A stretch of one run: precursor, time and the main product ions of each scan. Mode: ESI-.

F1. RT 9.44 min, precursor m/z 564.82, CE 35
304.90:34 419.00:4 434.84:100

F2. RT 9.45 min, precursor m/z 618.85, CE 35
504.95:3 572.82:100

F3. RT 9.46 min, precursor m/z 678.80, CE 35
304.93:7 418.98:10 434.91:20 548.82:35 564.78:100

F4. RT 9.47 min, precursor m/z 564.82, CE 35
304.98:31 434.87:100

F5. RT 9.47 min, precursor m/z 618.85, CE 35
504.92:5 572.90:100

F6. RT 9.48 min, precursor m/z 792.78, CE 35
435.01:3 532.88:3 548.90:14 564.89:6 662.82:10 678.74:100

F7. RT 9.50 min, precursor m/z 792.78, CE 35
434.97:3 532.85:3 548.90:16 564.88:5 662.75:10 678.75:100

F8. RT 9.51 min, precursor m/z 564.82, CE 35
174.92:4 304.95:35 434.93:100

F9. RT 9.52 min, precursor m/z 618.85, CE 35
502.77:4 572.94:100

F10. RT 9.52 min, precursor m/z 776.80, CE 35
418.98:5 532.91:17 548.84:9 646.89:4 662.78:100

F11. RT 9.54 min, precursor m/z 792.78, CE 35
434.91:4 548.81:15 564.81:5 662.78:11 678.72:100

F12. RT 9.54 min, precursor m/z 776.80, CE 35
418.89:4 532.86:14 548.89:11 646.82:3 662.75:100

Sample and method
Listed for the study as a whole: food metagenome, blank sample
Instrument: LTQ-FT (Thermo Fisher Scientific)
Sample: food: Honey; organism: food metagenome
Study: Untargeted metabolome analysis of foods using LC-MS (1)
